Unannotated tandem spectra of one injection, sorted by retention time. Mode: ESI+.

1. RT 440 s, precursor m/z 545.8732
{"mass_to_charge": [89.0584,111.0837,133.0855,215.1436,217.1474,231.1763,371.2542,384.2397,395.2281,436.7961,523.1517,534.8750,537.3641,537.8670],
 "y": [58,62,76,58,62,50,48,54,50,48,59,78,98,100]}

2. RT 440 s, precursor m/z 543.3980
{"mass_to_charge": [133.0918,177.1683,195.1349,199.1206,204.2020,245.2295,283.1865,328.2593,436.7803,460.3256,525.3757,534.8796,535.3872,541.4259],
 "y": [37,40,41,44,43,38,42,36,43,39,49,100,81,42]}

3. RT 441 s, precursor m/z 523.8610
{"mass_to_charge": [84.1057,117.0968,133.0834,177.1105,210.1188,406.7454,407.2573,505.4076,507.4968,512.8676,515.3418,515.6848,515.8449,521.3698],
 "y": [56,67,53,59,54,100,52,62,53,83,85,53,73,68]}

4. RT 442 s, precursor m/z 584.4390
{"mass_to_charge": [125.0581,149.1331,155.1009,189.1005,207.1440,261.2159,279.1628,290.0857,359.3013,385.2688,527.4067,543.3491,581.3879,584.4431],
 "y": [54,55,71,54,70,52,50,51,51,59,50,50,100,83]}

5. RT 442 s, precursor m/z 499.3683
{"mass_to_charge": [89.0581,133.0859,154.0971,162.1180,177.1131,221.1393,274.1830,327.7635,395.2222,463.3371,490.8557,493.3312,497.3588,499.3669],
 "y": [80,80,36,45,64,60,43,56,44,44,54,100,73,57]}

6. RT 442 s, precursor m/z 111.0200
{"mass_to_charge": [87.0035,100.0079],
 "y": [100,92]}

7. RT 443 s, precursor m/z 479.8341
{"mass_to_charge": [89.0582,133.0860,166.0898,177.1143,188.1049,232.1287,283.1762,362.2151,370.7370,373.2117,373.7120,442.3140,468.8429,469.3474],
 "y": [65,100,78,52,57,48,40,48,49,49,57,39,41,49]}

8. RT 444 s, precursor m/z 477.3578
{"mass_to_charge": [117.0905,124.0777,133.0863,143.0758,149.0604,191.1427,222.1471,241.2028,317.7024,318.1986,468.8537,469.3605,472.3153,474.2788],
 "y": [62,67,100,68,58,61,65,78,79,65,58,71,62,60]}

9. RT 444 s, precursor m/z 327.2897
{"mass_to_charge": [123.1161,124.1196,135.0590,146.0540,158.1210,169.1277,175.1104,195.1732,251.1775,274.2918,301.0632,310.3189,325.1978,327.2856],
 "y": [45,26,40,27,24,33,33,31,29,30,40,25,39,100]}

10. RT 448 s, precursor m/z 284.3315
{"mass_to_charge": [97.1010,109.1003,139.1510,141.1278,164.0729,165.1671,185.1684,189.9134,239.1449,257.2249,266.2567,282.2816,284.3328],
 "y": [11,7,15,6,5,15,11,11,10,5,14,14,100]}

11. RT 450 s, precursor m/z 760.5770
{"mass_to_charge": [89.0618,133.0855,137.1393,156.1424,175.0966,177.1106,198.2323,217.1152,387.1952,395.2677,597.4258,717.9046,758.4862,760.5695],
 "y": [15,29,15,14,17,15,14,14,14,14,15,14,16,100]}

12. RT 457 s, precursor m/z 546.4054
{"mass_to_charge": [122.1145,159.1101,193.1220,201.1426,283.2595,283.2808,284.2771,285.2700,337.2341,343.2809,528.4485,537.3743,544.3647,546.4041],
 "y": [24,22,32,22,42,24,24,24,24,28,22,26,23,100]}

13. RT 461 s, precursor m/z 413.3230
{"mass_to_charge": [141.0475,148.9755,191.1758,194.1946,259.0774,273.0290,305.2445,309.2797,315.1845,359.1094,392.2145,395.3823,398.3247,413.3195],
 "y": [32,31,29,27,27,26,30,26,29,31,26,28,33,100]}

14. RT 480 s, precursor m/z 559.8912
{"mass_to_charge": [89.0578,133.0886,177.1114,188.1028,188.9859,232.1295,276.1619,313.2686,426.3386,547.8399,548.8940,551.3772,557.9271,559.8895],
 "y": [52,54,43,39,35,41,55,50,45,40,36,87,36,100]}

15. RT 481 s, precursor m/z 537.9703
{"mass_to_charge": [133.1070,140.0927,177.1441,179.1041,190.1682,207.1312,209.1599,283.2135,344.8152,415.3315,526.9824,529.4510,535.4390,535.4863],
 "y": [55,79,100,54,54,43,49,46,54,43,51,43,70,93]}

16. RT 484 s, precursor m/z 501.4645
{"mass_to_charge": [97.1176,109.1189,125.1172,171.1308,189.1434,227.1680,229.1740,245.1807,246.1849,313.3281,314.3316,481.4351,483.4510,484.4529],
 "y": [14,15,30,14,29,72,10,100,11,91,21,21,43,30]}

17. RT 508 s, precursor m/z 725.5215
{"mass_to_charge": [97.0657,135.0843,188.1013,283.1695,309.2794,451.2219,453.2487,454.2589,642.9370,703.9193,705.4097,707.5021,722.4854,725.5322],
 "y": [49,47,52,51,45,49,69,52,48,48,48,46,48,100]}

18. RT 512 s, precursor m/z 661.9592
{"mass_to_charge": [133.0862,209.0835,314.3173,377.8103,380.1555,405.7311,421.3881,477.3521,527.3027,576.4051,625.4537,637.8849,659.4886,661.9558],
 "y": [100,40,34,32,32,32,34,37,33,32,34,44,67,68]}

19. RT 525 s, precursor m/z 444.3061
{"mass_to_charge": [83.0480,164.1086,189.1089,203.1891,231.1401,257.2377,264.2644,301.2945,383.3168,403.3516,409.3425,416.3830,433.8145,438.2432],
 "y": [70,70,79,100,81,77,84,93,74,76,74,90,70,76]}

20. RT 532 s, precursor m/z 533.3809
{"mass_to_charge": [89.0591,109.0630,147.0745,231.0919,259.1352,277.1407,283.1732,297.3291,444.3824,495.4004,531.2952,531.3742,531.4380,533.3809],
 "y": [4,5,3,4,4,6,4,4,4,5,5,4,4,100]}

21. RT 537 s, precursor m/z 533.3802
{"mass_to_charge": [89.0590,119.1039,143.1043,177.0254,184.8925,261.1389,275.1188,296.2650,338.1839,375.2021,384.8204,531.3626,531.8491,533.3798],
 "y": [7,9,9,8,7,8,8,8,8,7,7,16,18,100]}

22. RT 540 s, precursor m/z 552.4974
{"mass_to_charge": [171.1371,173.0800,193.1210,197.1700,263.2423,271.2709,280.2636,298.2686,315.2689,497.2177,534.4837,536.4986,537.9910,552.5038],
 "y": [24,27,26,25,37,27,30,39,26,26,32,37,25,100]}

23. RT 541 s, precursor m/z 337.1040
{"mass_to_charge": [162.1054,184.8898,190.8982,214.0242,220.0926,229.0894,233.9076,253.9070,277.0511,286.2725,308.9056,321.3090,335.1906,337.1083],
 "y": [31,21,18,26,29,22,25,24,29,26,28,57,40,100]}

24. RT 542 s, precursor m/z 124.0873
{"mass_to_charge": [123.0923,123.1095,124.0376,124.0878],
 "y": [22,8,14,100]}

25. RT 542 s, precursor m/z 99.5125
{"mass_to_charge": [88.9989,97.0085,99.5091],
 "y": [97,100,77]}

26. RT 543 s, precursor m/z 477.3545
{"mass_to_charge": [113.0622,158.9795,218.0271,220.2784,309.1537,333.1867,391.3015,411.3719,417.3406,418.2468,440.3638,460.8033,475.4310,477.3558],
 "y": [21,20,23,15,16,15,17,15,17,16,17,16,21,100]}

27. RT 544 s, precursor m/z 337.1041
{"mass_to_charge": [159.1248,161.0162,190.9036,218.8673,224.1128,227.1107,227.2365,251.1364,258.8533,258.9748,273.9757,335.1854,335.2181,337.1055],
 "y": [20,38,27,20,22,22,20,31,22,25,17,18,21,100]}

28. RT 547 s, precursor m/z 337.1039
{"mass_to_charge": [133.0840,151.0964,158.9620,190.8982,276.2081,280.3034,335.1383,335.1747,337.1068],
 "y": [54,38,34,31,20,32,25,27,100]}

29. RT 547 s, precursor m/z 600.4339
{"mass_to_charge": [81.0309,101.0970,115.1118,117.0908,163.1499,173.1528,176.1343,185.1348,214.1553,231.1979,289.2354,317.1717,319.2350,503.3498],
 "y": [43,46,66,98,24,100,26,24,50,47,33,38,26,29]}

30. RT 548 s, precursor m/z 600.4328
{"mass_to_charge": [81.0331,115.1121,117.0899,173.1541,175.1337,177.1278,185.1346,214.1534,231.1961,234.1839,243.1759,317.1733,350.2813,372.2403],
 "y": [54,62,87,100,47,24,54,83,34,31,62,36,25,29]}

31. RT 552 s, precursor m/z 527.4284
{"mass_to_charge": [85.1005,123.0765,133.0853,142.9449,184.8899,193.1241,208.9191,277.1407,479.8978,509.3891,524.3986,525.4113,525.5646,527.4292],
 "y": [12,11,14,10,9,12,11,10,13,11,10,33,10,100]}

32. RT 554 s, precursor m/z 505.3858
{"mass_to_charge": [168.0384,169.0966,172.1320,176.9910,177.1577,183.2203,293.2671,314.8104,434.7708,459.4046,460.5472,502.3372,503.3625,505.3902],
 "y": [25,26,29,33,25,38,28,28,27,22,28,24,34,100]}

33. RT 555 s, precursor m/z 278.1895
{"mass_to_charge": [91.0549,101.0564,105.0697,117.0689,149.0288,166.1317,179.0865,179.9388,192.0930,205.0977,210.1332,233.1379,233.9015,278.1926],
 "y": [36,34,65,43,30,31,33,32,54,28,30,60,29,100]}

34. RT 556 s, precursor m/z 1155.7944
{"mass_to_charge": [493.3499,494.3411,495.2791,617.4421,624.3654,663.4560,682.5076,685.0685,685.4360,686.4397,687.4458,784.4090,824.3293,883.5752],
 "y": [30,22,21,30,18,20,18,18,100,56,33,16,17,20]}

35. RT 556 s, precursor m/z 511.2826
{"mass_to_charge": [89.0572,142.9380,195.1490,326.8242,355.8024,361.2302,441.3203,443.8128,465.3814,477.3756,495.3878,496.4475,508.5284,509.3868],
 "y": [28,100,41,38,28,27,27,30,27,27,30,27,31,51]}

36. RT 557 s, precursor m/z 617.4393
{"mass_to_charge": [151.0501,201.1485,228.1309,287.2727,297.9878,307.2556,315.2872,333.1623,350.7991,361.2339,394.3438,411.3767,537.3889,617.4418],
 "y": [29,22,22,23,27,23,24,30,21,21,22,31,29,100]}

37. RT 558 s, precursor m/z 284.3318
{"mass_to_charge": [82.9466,173.8998,177.1207,192.8763,210.8891,225.1051,226.8743,233.9017,261.8983,266.1778,269.9207,279.9122,282.8253,284.3323],
 "y": [12,12,8,13,9,12,10,10,19,11,9,22,7,100]}

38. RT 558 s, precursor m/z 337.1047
{"mass_to_charge": [101.0585,145.1042,164.9067,165.9269,208.0551,219.1735,241.8857,242.8513,288.8582,298.3239,319.2812,335.1347,335.1821,337.1089],
 "y": [16,18,16,13,13,27,12,13,13,10,13,10,18,100]}

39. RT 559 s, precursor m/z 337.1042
{"mass_to_charge": [218.2415,246.0371,266.8723,268.9385,270.0480,283.2433,293.1446,297.3118,314.0385,321.1666,335.1820,335.2148,337.1041],
 "y": [16,20,19,16,22,22,28,23,9,27,42,21,100]}

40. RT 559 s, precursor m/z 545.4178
{"mass_to_charge": [101.0584,151.0157,158.9645,233.1088,261.1454,289.1928,298.8701,324.8322,329.2722,374.3133,468.3232,479.3795,543.3914,545.4213],
 "y": [38,34,26,36,82,30,34,26,36,33,34,26,31,100]}

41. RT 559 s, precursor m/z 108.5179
{"mass_to_charge": [97.0070],
 "y": [100]}

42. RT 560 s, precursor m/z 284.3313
{"mass_to_charge": [82.9484,116.9700,137.1393,210.8804,216.9161,218.9175,233.9107,238.8744,239.1449,240.8942,261.9073,262.2420,279.9288,284.3331],
 "y": [13,12,8,10,6,10,8,10,5,10,8,2,13,100]}

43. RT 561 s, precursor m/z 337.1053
{"mass_to_charge": [121.0995,171.0099,322.3184,335.1521,335.1820,337.1054],
 "y": [42,44,36,35,46,100]}

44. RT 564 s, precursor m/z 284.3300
{"mass_to_charge": [140.9955,170.9759,186.1135,216.9235,233.9082,238.8742,239.1170,251.9088,257.8946,261.8974,265.1406,276.3069,279.9096,284.3313],
 "y": [11,9,9,9,9,12,12,9,9,9,8,14,20,100]}

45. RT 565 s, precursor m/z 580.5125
{"mass_to_charge": [117.0926,129.0963,163.9150,167.0811,197.0138,255.2724,271.1533,313.3146,359.2638,562.5175,563.4894,574.4395,578.4468,580.5122],
 "y": [54,61,52,50,58,59,64,56,50,82,94,50,52,100]}

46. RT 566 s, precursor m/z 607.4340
{"mass_to_charge": [129.0874,163.1094,199.1671,211.1173,221.0819,227.2039,295.2077,299.2390,355.1763,394.3634,429.3746,469.3253,605.4523,607.4369],
 "y": [12,11,11,13,12,12,15,12,11,13,13,12,16,100]}

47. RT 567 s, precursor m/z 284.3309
{"mass_to_charge": [90.9810,98.9592,192.8756,216.9250,225.1291,233.8987,238.8715,243.8811,252.9198,259.0040,262.8994,269.1702,279.9110,284.3297],
 "y": [19,15,9,15,11,28,9,8,8,12,9,12,11,100]}

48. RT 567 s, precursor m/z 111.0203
{"mass_to_charge": [97.0111,99.8995,100.0165,100.0579,100.8589,101.0107,106.0142,107.0134,108.9739,109.0159,111.0243],
 "y": [58,40,58,35,11,54,41,51,42,100,61]}

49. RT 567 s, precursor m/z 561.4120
{"mass_to_charge": [90.9729,109.1047,117.0541,133.1072,226.9548,234.2245,264.2779,284.8152,325.9876,451.4048,559.3821,559.4363,559.7373,561.4102],
 "y": [31,30,37,33,60,30,30,35,36,34,72,60,31,100]}

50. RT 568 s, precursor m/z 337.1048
{"mass_to_charge": [123.1164,133.1026,193.0609,219.0974,219.1474,222.9691,307.1270,319.1717,319.2605,322.3154,335.1827,337.1081],
 "y": [26,29,31,27,5,34,30,30,21,10,24,100]}

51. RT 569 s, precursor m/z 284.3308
{"mass_to_charge": [117.0735,153.0654,216.9195,233.8991,238.8811,251.9064,252.9045,253.9108,262.8901,279.9115,280.3041,280.9069,281.8973,284.3327],
 "y": [6,14,8,10,14,12,9,9,9,11,6,9,9,100]}

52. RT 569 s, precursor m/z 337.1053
{"mass_to_charge": [153.1613,179.9260,200.9824,224.8909,236.9677,252.8792,254.0819,255.1509,291.1881,296.1106,302.8015,308.9309,335.1846,337.1088],
 "y": [15,18,13,20,14,20,15,17,17,16,14,14,20,100]}

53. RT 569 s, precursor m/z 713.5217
{"mass_to_charge": [113.0561,117.0929,127.0763,144.0814,167.1150,184.8876,227.1983,340.2608,340.7708,397.1205,404.2673,523.3076,711.4753,713.5199],
 "y": [17,18,17,15,19,17,17,15,15,19,16,16,19,100]}

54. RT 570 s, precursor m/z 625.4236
{"mass_to_charge": [115.1124,147.0796,159.1385,181.1253,199.1753,213.1067,223.0998,259.1228,263.9581,284.8153,328.2565,622.4290,622.9433,623.5241],
 "y": [100,50,54,63,68,53,50,49,50,54,49,51,73,77]}

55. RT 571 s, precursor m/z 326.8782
{"mass_to_charge": [90.9759,91.0569,158.9597,190.0260,215.8811,237.8956,238.8808,248.0151,261.8851,263.8996,281.9036,306.0824,309.2381,323.9196],
 "y": [48,43,100,32,37,53,36,46,41,33,33,43,35,36]}

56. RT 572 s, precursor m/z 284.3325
{"mass_to_charge": [80.9507,133.9729,151.9772,179.1130,192.8690,216.9129,233.9045,243.8766,248.0240,253.1345,254.1381,261.8911,279.9088,284.3295],
 "y": [9,7,7,10,7,6,7,8,6,10,7,17,10,100]}

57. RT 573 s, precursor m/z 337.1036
{"mass_to_charge": [82.9447,158.9945,179.0678,190.9008,218.8585,224.9767,226.9489,267.9384,277.8755,296.1473,298.1074,335.1801,335.3055,337.1037],
 "y": [25,38,34,42,30,35,30,52,22,32,21,25,39,100]}

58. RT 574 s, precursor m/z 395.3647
{"mass_to_charge": [80.9497,93.0844,134.1041,139.1462,145.1160,161.1373,185.1352,187.1591,208.9045,242.8542,255.2168,322.2538,329.3188,395.3644],
 "y": [19,21,21,19,24,21,23,19,18,19,21,21,19,100]}

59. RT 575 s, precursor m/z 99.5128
{"mass_to_charge": [80.9382,99.5115],
 "y": [28,100]}

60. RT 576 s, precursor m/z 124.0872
{"mass_to_charge": [120.9398,124.0864],
 "y": [9,100]}

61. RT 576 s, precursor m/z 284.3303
{"mass_to_charge": [143.9927,167.9971,202.0118,210.8803,229.8904,233.8954,242.1701,251.9089,251.9404,261.0392,261.8879,267.1483,280.9142,284.3314],
 "y": [11,11,7,10,9,11,11,11,12,9,10,9,15,100]}

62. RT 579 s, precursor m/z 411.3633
{"mass_to_charge": [107.9675,137.1277,157.0989,159.1150,173.1352,222.1799,241.9446,257.1708,271.2452,295.9014,386.2806,409.1818,409.2140,411.3642],
 "y": [22,16,32,17,20,20,18,18,17,17,29,18,18,100]}

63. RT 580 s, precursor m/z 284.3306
{"mass_to_charge": [74.8788,210.8894,216.9281,226.1745,231.8875,243.8813,251.9094,261.0655,261.8947,267.9194,270.9640,279.9146,281.0499,284.3332],
 "y": [17,23,11,14,16,14,30,14,33,16,16,20,12,100]}

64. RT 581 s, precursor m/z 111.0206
{"mass_to_charge": [110.0765,110.8768,111.0683,111.0938],
 "y": [83,57,60,100]}

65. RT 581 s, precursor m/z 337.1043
{"mass_to_charge": [132.0245,164.9248,213.0195,240.0099,316.0255,319.2497,321.3131,337.1075],
 "y": [4,26,28,42,22,31,19,100]}

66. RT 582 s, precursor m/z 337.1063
{"mass_to_charge": [151.0183,188.1180,199.0226,207.0185,213.1209,222.8947,274.2559,302.9187,319.2957,327.9140,337.1039],
 "y": [23,22,18,27,18,24,10,26,9,19,100]}

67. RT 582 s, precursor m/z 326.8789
{"mass_to_charge": [90.9748,108.0337,158.9614,175.0027,201.1457,208.9164,240.8770,243.8847,256.8876,261.8946,279.9078,280.9077,302.9256,325.1623],
 "y": [100,26,24,19,33,20,19,24,22,41,26,21,18,25]}

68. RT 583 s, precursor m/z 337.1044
{"mass_to_charge": [80.9544,164.1162,178.0505,184.8898,212.1119,227.1317,294.2074,335.1746,337.1032],
 "y": [19,22,13,8,6,15,27,19,100]}

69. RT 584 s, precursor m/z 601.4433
{"mass_to_charge": [90.9809,251.1302,317.1756,343.2109,379.2021,411.1663,478.7353,494.5663,525.3317,533.5331,580.5353,583.8882,599.4664,601.4415],
 "y": [23,27,51,27,24,25,28,22,22,25,23,23,33,100]}

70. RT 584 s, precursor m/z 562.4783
{"mass_to_charge": [158.9644,198.1370,199.1681,200.1681,211.1401,226.9467,228.1994,279.1573,477.3485,520.5354,521.3884,559.3757,559.5184,562.4749],
 "y": [27,29,32,26,25,53,26,27,29,28,28,39,26,100]}

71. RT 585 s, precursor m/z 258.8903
{"mass_to_charge": [90.9767,125.0336,133.0105,143.1898,183.0857,201.1058,217.8919,218.8496,240.2742,241.0575,257.1832,257.2406],
 "y": [100,51,21,6,20,50,23,50,59,59,44,50]}

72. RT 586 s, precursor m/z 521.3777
{"mass_to_charge": [82.9465,90.9789,109.0981,155.1448,158.9669,216.9218,227.9533,242.2845,327.2550,340.2744,349.2284,355.2871,356.2912,521.3790],
 "y": [6,7,6,11,7,16,6,6,19,6,6,9,12,100]}

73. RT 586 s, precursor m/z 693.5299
{"mass_to_charge": [81.0322,115.1136,116.1136,173.1538,231.1951,243.1828,272.6951,301.2079,310.2276,371.2387,473.3870,687.9919,690.5046,693.5371],
 "y": [32,69,35,100,47,32,39,34,37,41,44,36,36,60]}

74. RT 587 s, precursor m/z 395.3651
{"mass_to_charge": [90.9761,95.0897,105.0663,133.1020,137.1346,147.1206,158.9594,163.1625,169.1121,226.9511,237.9351,261.1100,285.2979,395.3655],
 "y": [17,20,17,17,20,17,23,19,17,31,17,21,19,100]}

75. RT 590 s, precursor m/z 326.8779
{"mass_to_charge": [90.9767,118.9673,120.0823,158.9644,158.9921,190.9093,204.9214,240.8758,261.8978,279.9010,281.8992,311.1741,323.0219,325.2461],
 "y": [100,45,34,36,36,30,33,37,49,30,30,30,30,31]}

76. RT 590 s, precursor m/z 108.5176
{"mass_to_charge": [99.5136,108.5197],
 "y": [60,100]}

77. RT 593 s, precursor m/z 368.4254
{"mass_to_charge": [96.9190,135.1215,137.1324,165.0728,187.1458,208.9192,233.0270,239.0559,241.2030,252.8811,298.8585,324.7966,325.8472,368.4287],
 "y": [10,15,12,8,8,10,10,11,12,17,10,9,8,100]}

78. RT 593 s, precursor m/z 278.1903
{"mass_to_charge": [90.9810,91.0569,106.0714,167.0813,167.1070,179.0814,189.8670,191.0825,191.1182,202.8635,208.8933,233.1289,257.8855,278.1930],
 "y": [50,34,46,18,30,23,27,85,29,25,29,61,34,100]}

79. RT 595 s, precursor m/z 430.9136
{"mass_to_charge": [90.9764,116.9699,144.0666,158.9638,184.8978,226.9505,226.9818,227.1256,250.8843,294.9418,321.1306,362.9264,412.1179,429.3232],
 "y": [18,19,21,26,19,100,28,12,16,32,17,49,12,43]}

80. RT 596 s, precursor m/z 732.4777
{"mass_to_charge": [226.9519,227.0023,228.9689,252.8834,311.2824,428.9661,430.9066,451.2809,475.3093,674.7518,698.4883,698.9826,699.4980,702.0818],
 "y": [81,24,25,25,16,16,24,16,25,18,96,100,30,17]}

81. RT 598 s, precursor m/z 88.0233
{"mass_to_charge": [74.9380,76.9275,86.0068,88.0240],
 "y": [100,22,34,60]}

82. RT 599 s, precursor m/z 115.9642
{"mass_to_charge": [74.9376,76.9414,95.0181,96.9697,97.9962,115.9650],
 "y": [23,25,20,20,18,100]}

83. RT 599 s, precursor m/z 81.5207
{"mass_to_charge": [76.5130,78.7921,79.0185],
 "y": [65,68,100]}

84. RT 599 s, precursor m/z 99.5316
{"mass_to_charge": [76.9345,79.0217,87.0046,87.8949,88.0038,88.0229,89.0013,91.0074,91.0299,96.0097,97.0097,97.0291,98.0089,98.0249],
 "y": [12,16,52,12,41,90,12,12,11,26,97,100,13,11]}

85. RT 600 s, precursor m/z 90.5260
{"mass_to_charge": [76.9292,78.9298,79.0005,79.0175,79.0488,79.9966,87.0016,87.8623,88.0232,88.8789,88.8939,89.0045],
 "y": [10,11,13,68,8,3,10,3,100,5,9,17]}

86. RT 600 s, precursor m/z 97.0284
{"mass_to_charge": [74.9345,77.9960,86.0048,87.0041,88.0014,90.9448,95.0104],
 "y": [17,17,22,100,24,23,18]}

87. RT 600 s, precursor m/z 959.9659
{"mass_to_charge": [102.9678,187.1509,335.0943,351.8453,562.2546,774.4561,815.5953,847.6981,858.9756,860.9343,865.0340,904.5198,921.9838,959.9525],
 "y": [21,18,22,18,22,17,22,23,28,20,19,21,24,100]}

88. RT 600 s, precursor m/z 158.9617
{"mass_to_charge": [83.9544,88.9314,97.9698,106.9390,113.9648,115.9796,117.9416,128.9493,129.9764,131.9738,135.9702,141.9585,143.0793,146.9803],
 "y": [22,19,79,19,86,31,19,23,34,49,19,100,19,20]}

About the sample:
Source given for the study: Homo sapiens
Acquired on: maXis
Preparation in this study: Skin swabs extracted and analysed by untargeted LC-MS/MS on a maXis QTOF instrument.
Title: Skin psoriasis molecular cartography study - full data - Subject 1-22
